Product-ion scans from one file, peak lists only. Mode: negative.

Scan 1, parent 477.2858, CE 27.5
477.282 <63%> / 390.300 <6%> / 359.379 <7%> / 316.010 <7%> / 193.051 <100%> / 178.028 <64%> / 149.060 <15%> / 134.038 <49%> / 81.873 <6%> / 76.009 <6%> / 59.014 <6%>

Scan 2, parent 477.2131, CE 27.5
59.014 <100%>

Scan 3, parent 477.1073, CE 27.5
477.107 <26%> / 336.025 <2%> / 171.016 <2%> / 116.928 <100%> / 115.921 <14%> / 100.934 <11%> / 99.926 <4%> / 74.084 <2%> / 70.082 <2%>

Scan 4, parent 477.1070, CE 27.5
477.108 <32%> / 433.117 <5%> / 391.109 <2%> / 373.095 <2%> / 116.928 <100%> / 115.920 <12%> / 100.933 <14%> / 99.926 <6%> / 59.014 <10%>

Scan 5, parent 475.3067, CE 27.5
475.306 <100%> / 241.888 <12%> / 182.143 <13%> / 149.988 <14%> / 109.935 <13%> / 57.011 <11%>

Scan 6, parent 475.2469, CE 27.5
475.245 <88%> / 68.271 <50%> / 59.014 <100%> / 58.364 <50%> / 52.302 <41%> / 51.645 <51%> / 51.486 <45%>

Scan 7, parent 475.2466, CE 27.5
279.925 <15%> / 214.874 <15%> / 61.988 <100%>

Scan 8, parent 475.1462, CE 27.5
475.143 <100%> / 433.134 <25%> / 313.093 <17%> / 161.046 <23%> / 137.061 <6%> / 128.035 <5%> / 113.024 <42%> / 109.029 <93%> / 108.022 <55%> / 101.024 <40%> / 99.009 <5%> / 96.960 <17%> / 89.024 <13%> / 85.030 <27%> / 83.014 <8%> / 73.029 <8%> / 71.014 <51%> / 59.014 <44%>

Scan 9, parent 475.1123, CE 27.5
377.146 <4%> / 115.003 <3%> / 96.960 <100%> / 59.014 <3%>

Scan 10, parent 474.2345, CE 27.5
61.988 <100%>

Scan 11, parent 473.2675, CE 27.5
473.266 <29%> / 437.293 <19%> / 425.677 <15%> / 305.250 <100%> / 279.232 <22%> / 192.977 <11%> / 152.995 <15%> / 104.954 <10%> / 84.892 <11%> / 59.014 <12%>

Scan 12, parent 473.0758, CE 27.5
473.076 <15%> / 429.086 <3%> / 269.082 <100%> / 227.071 <7%> / 225.092 <2%> / 149.024 <3%> / 119.050 <6%> / 116.928 <52%> / 115.921 <5%> / 100.934 <7%> / 99.926 <3%> / 59.014 <13%>

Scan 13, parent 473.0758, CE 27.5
473.076 <15%> / 429.086 <3%> / 269.082 <100%> / 227.071 <7%> / 225.092 <2%> / 149.024 <3%> / 119.050 <6%> / 116.928 <52%> / 115.921 <5%> / 100.934 <7%> / 99.926 <3%> / 59.014 <13%>

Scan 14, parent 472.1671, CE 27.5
61.988 <100%>

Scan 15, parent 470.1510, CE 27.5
470.154 <5%> / 128.035 <100%>

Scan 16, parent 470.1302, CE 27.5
61.988 <100%>

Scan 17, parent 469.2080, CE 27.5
469.205 <62%> / 447.874 <3%> / 409.187 <18%> / 389.423 <3%> / 309.075 <3%> / 247.134 <3%> / 149.022 <5%> / 119.035 <5%> / 113.024 <17%> / 101.024 <25%> / 89.024 <14%> / 85.030 <16%> / 83.014 <4%> / 73.029 <13%> / 71.014 <30%> / 64.049 <3%> / 59.014 <100%>

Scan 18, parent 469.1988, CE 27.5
469.194 <100%> / 412.313 <15%> / 198.975 <10%> / 153.034 <11%> / 96.960 <15%> / 63.016 <9%>

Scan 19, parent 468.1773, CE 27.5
468.176 <25%> / 373.188 <6%> / 338.112 <8%> / 244.098 <96%> / 228.183 <6%> / 203.046 <25%> / 202.087 <10%> / 176.060 <8%> / 175.051 <56%> / 161.048 <100%> / 148.040 <26%> / 134.998 <5%> / 92.058 <6%> / 84.970 <5%> / 61.988 <40%>

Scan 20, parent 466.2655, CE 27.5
61.988 <100%>

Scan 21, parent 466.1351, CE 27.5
437.046 <2%> / 326.384 <3%> / 64.048 <2%> / 61.988 <100%>

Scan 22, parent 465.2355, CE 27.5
465.232 <5%> / 421.245 <10%> / 402.240 <13%> / 379.233 <8%> / 161.024 <3%> / 61.988 <100%> / 59.014 <3%>

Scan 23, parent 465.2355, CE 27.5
465.232 <5%> / 421.245 <10%> / 402.240 <13%> / 379.233 <8%> / 161.024 <3%> / 61.988 <100%> / 59.014 <3%>

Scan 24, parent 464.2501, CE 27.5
61.988 <100%>

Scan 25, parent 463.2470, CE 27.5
377.121 <98%> / 339.001 <76%> / 116.112 <85%> / 101.107 <100%>

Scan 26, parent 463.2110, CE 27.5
463.211 <100%> / 422.198 <9%> / 247.170 <33%> / 190.100 <12%> / 156.077 <10%> / 99.009 <12%> / 59.014 <12%>

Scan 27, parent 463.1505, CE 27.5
96.960 <100%>

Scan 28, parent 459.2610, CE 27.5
305.715 <10%> / 299.149 <15%> / 225.113 <48%> / 189.244 <10%> / 152.996 <13%> / 69.933 <10%> / 59.014 <100%>

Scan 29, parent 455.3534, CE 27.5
455.353 <100%>

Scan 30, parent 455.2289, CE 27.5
455.223 <100%> / 427.334 <6%> / 395.206 <9%> / 113.024 <25%> / 101.024 <29%> / 89.024 <9%> / 85.029 <23%> / 83.014 <7%> / 78.959 <9%> / 77.075 <5%> / 73.029 <9%> / 71.014 <35%> / 59.014 <100%>

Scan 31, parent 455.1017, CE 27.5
341.088 <19%> / 179.035 <12%> / 161.024 <19%> / 135.045 <6%> / 112.985 <100%> / 68.996 <54%>

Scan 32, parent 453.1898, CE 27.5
453.189 <100%> / 446.111 <2%> / 431.151 <3%> / 344.178 <2%> / 254.057 <3%> / 223.741 <3%> / 96.969 <26%> / 96.960 <4%> / 78.959 <13%> / 72.058 <2%>

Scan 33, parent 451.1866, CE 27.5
173.071 <3%> / 132.030 <2%> / 96.960 <100%>

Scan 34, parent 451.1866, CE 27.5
173.071 <3%> / 132.030 <2%> / 96.960 <100%>

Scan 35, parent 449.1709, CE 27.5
96.960 <100%> / 78.959 <4%>

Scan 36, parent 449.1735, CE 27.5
152.995 <100%> / 82.041 <74%> / 78.267 <70%> / 70.440 <68%> / 66.276 <67%> / 65.180 <58%> / 60.357 <65%> / 59.014 <68%> / 58.822 <77%> / 58.348 <61%> / 53.632 <59%> / 50.459 <61%>

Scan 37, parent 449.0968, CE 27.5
351.130 <4%> / 189.077 <2%> / 96.960 <100%>

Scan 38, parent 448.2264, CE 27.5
448.228 <100%> / 332.996 <4%> / 327.216 <8%> / 219.150 <5%> / 148.043 <5%> / 120.012 <15%> / 56.028 <3%>

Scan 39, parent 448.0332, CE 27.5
194.927 <23%> / 96.960 <100%>

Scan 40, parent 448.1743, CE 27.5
61.988 <100%>

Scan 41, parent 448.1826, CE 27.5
61.988 <100%>

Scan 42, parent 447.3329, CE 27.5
447.333 <100%> / 325.057 <2%> / 213.149 <7%> / 167.144 <3%> / 157.123 <5%> / 152.995 <10%> / 127.113 <3%> / 93.864 <2%> / 78.959 <9%>

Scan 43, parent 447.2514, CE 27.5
303.786 <77%> / 234.285 <86%> / 229.777 <72%> / 122.938 <70%> / 59.014 <100%>

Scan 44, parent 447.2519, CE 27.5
249.031 <65%> / 240.170 <58%> / 152.995 <100%> / 76.035 <51%>

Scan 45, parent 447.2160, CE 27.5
447.216 <100%> / 351.011 <1%> / 245.105 <6%> / 200.108 <2%> / 185.871 <1%> / 165.020 <1%> / 164.071 <4%> / 162.055 <1%> / 147.045 <2%> / 118.066 <9%> / 103.908 <1%> / 100.934 <1%> / 59.014 <4%>

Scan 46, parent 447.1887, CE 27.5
384.193 <3%> / 61.988 <100%>

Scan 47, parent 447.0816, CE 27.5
96.960 <100%>

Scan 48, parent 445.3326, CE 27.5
445.333 <100%> / 390.491 <3%> / 371.633 <3%> / 137.319 <3%> / 102.224 <3%> / 93.671 <3%> / 86.168 <3%> / 71.810 <3%> / 71.530 <2%> / 71.151 <2%>

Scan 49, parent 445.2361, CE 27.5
445.235 <31%> / 372.690 <5%> / 277.217 <100%> / 175.013 <5%> / 170.222 <6%> / 152.996 <21%> / 89.985 <6%> / 78.959 <7%> / 69.987 <5%>

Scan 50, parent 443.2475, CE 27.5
443.248 <21%> / 427.216 <44%> / 359.154 <100%>

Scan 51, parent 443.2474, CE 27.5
443.248 <24%> / 427.216 <53%> / 359.154 <100%> / 159.084 <3%>

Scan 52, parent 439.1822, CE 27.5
397.171 <60%> / 235.118 <25%> / 161.045 <27%> / 159.030 <4%> / 125.024 <6%> / 119.035 <4%> / 113.024 <48%> / 101.024 <74%> / 99.009 <12%> / 96.960 <56%> / 95.013 <4%> / 89.024 <23%> / 85.029 <43%> / 83.014 <15%> / 75.009 <40%> / 73.029 <31%> / 71.014 <70%> / 59.014 <100%>

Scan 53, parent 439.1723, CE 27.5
439.172 <26%> / 407.146 <7%> / 345.145 <6%> / 333.145 <5%> / 319.131 <3%> / 261.125 <5%> / 249.125 <27%> / 203.035 <4%> / 135.045 <100%> / 111.008 <3%> / 96.960 <68%> / 72.993 <9%>

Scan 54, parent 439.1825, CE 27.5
439.178 <100%> / 397.172 <33%> / 311.859 <5%> / 235.118 <20%> / 161.045 <19%> / 159.030 <5%> / 136.820 <5%> / 119.035 <5%> / 113.024 <37%> / 101.024 <61%> / 96.960 <37%> / 89.024 <9%> / 85.029 <25%> / 83.014 <6%> / 73.029 <38%> / 71.014 <63%> / 59.906 <4%> / 59.014 <71%>

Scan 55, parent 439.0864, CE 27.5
439.086 <9%> / 96.969 <100%> / 96.960 <32%> / 78.959 <32%>

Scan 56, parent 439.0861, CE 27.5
439.086 <9%> / 96.969 <91%> / 96.960 <100%> / 78.959 <26%>

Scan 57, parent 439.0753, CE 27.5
96.969 <19%> / 96.960 <100%> / 78.959 <6%>

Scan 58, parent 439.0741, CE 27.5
96.969 <34%> / 96.960 <100%> / 78.959 <10%>

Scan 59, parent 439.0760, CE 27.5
341.087 <2%> / 161.025 <7%> / 96.969 <53%> / 96.960 <100%> / 78.959 <17%>

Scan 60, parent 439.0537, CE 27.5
341.088 <8%> / 179.035 <5%> / 161.024 <8%> / 135.045 <2%> / 96.960 <100%>

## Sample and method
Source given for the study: Selaginella moellendorffii
Acquired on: Q Exactive
Study: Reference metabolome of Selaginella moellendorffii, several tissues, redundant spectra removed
